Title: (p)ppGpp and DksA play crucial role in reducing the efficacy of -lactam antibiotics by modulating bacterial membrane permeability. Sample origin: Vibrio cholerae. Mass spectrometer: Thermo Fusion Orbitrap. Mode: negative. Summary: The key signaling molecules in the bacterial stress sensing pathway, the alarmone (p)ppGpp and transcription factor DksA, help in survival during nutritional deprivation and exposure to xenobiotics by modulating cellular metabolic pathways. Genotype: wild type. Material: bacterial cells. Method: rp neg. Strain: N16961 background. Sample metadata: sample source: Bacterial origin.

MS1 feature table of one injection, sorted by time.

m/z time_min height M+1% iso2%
241.083 4.54 6.1e4 - -
96.960 4.54 3.8e4 - -
131.035 4.57 4.7e4 - -
122.025 4.59 5.3e4 - -
132.868 4.59 4.2e4 - -
102.957 4.62 6.0e4 - -
165.032 4.65 5.9e4 - -
646.258 4.71 1.4e5 31 -
119.947 4.74 5.4e4 - -
132.868 4.89 4.4e4 - -
218.103 4.92 1.2e6 10 -
286.091 4.92 1.0e5 - -
101.024 4.92 4.0e4 - -
185.046 4.95 9.4e5 - -
141.056 4.95 5.8e5 - -
97.066 4.95 4.0e5 - -
207.028 4.95 2.5e5 - -
187.861 4.95 1.7e5 2 64
160.842 4.95 1.5e5 - -
162.839 4.95 1.4e5 - -
275.015 4.95 7.9e4 - -
93.008 4.95 5.2e4 - -
164.836 4.95 3.9e4 - -
324.095 5.13 2.4e6 13 -
392.083 5.13 2.9e5 12 -
387.091 5.13 1.3e5 - -
360.072 5.13 1.3e5 - -
370.101 5.13 1.2e5 - -
460.070 5.13 6.9e4 - -
93.008 5.13 5.0e4 - -
325.092 5.13 4.3e4 - -
382.054 5.13 4.2e4 - -
717.295 5.16 5.7e5 32 9
532.263 5.16 8.2e4 - -
739.277 5.16 7.2e4 38 -
256.955 5.16 6.0e4 - -
309.084 5.18 2.2e6 13 -
149.028 5.18 5.0e5 6 -
377.072 5.18 1.9e5 - -
372.080 5.18 1.0e5 - -
345.061 5.18 5.4e4 - -
217.015 5.18 4.7e4 - -
117.056 5.27 9.5e4 - -
206.973 5.33 9.7e4 - -
145.051 5.33 9.3e4 - -
122.025 5.36 5.0e4 - -
309.084 5.45 7.2e4 - -
271.070 5.45 4.6e4 - -
134.047 5.45 3.7e4 - -
102.957 5.51 6.3e4 - -
101.024 5.54 3.9e4 - -
547.064 5.57 7.6e4 45 -
128.017 5.66 9.3e4 - -
229.029 5.66 4.6e4 - -
119.947 5.75 5.8e4 - -
221.947 5.78 7.0e4 5 -
132.868 5.81 3.8e4 - -
162.839 5.84 8.3e4 - -
229.156 5.84 5.0e4 - -
129.056 5.87 3.3e5 6 -
122.025 5.87 5.0e4 - -
102.957 5.95 6.6e4 - -
93.008 5.95 5.1e4 - -
183.066 6.04 1.0e5 - -
784.150 6.07 1.6e5 28 -
344.183 6.10 4.5e5 17 -
366.165 6.10 5.2e4 - -
129.056 6.22 4.0e5 6 -
165.019 6.25 3.7e4 - -
175.061 6.31 7.0e4 - -
206.973 6.37 7.8e4 - -
122.025 6.37 5.5e4 - -
146.938 6.40 9.3e4 - -
119.947 6.52 6.4e4 - -
121.029 6.52 4.7e4 - -
455.098 6.60 3.4e5 - -
145.931 6.63 5.4e4 - -
243.172 6.72 6.2e4 - -
119.947 6.87 6.5e4 - -
187.861 6.93 5.5e4 - -
122.025 6.99 5.2e4 - -
115.921 6.99 4.6e4 - -
87.009 7.08 7.5e4 - -
421.137 7.14 7.9e4 - -
375.131 7.14 3.8e4 - -
358.199 7.22 5.9e5 17 -
87.009 7.22 6.8e4 - -
380.181 7.22 5.8e4 19 -
172.098 7.25 5.2e4 - -
131.071 7.28 5.8e4 - -
93.008 7.40 5.4e4 - -
115.921 7.46 5.5e4 - -
186.114 7.46 3.7e4 - -
165.056 7.55 5.8e4 - -
115.921 7.61 5.4e4 - -
173.082 7.78 1.5e5 - -
182.989 7.78 3.7e4 - -
180.989 7.81 6.5e4 - -
244.986 7.87 1.2e5 - -
171.066 7.90 1.0e5 - -
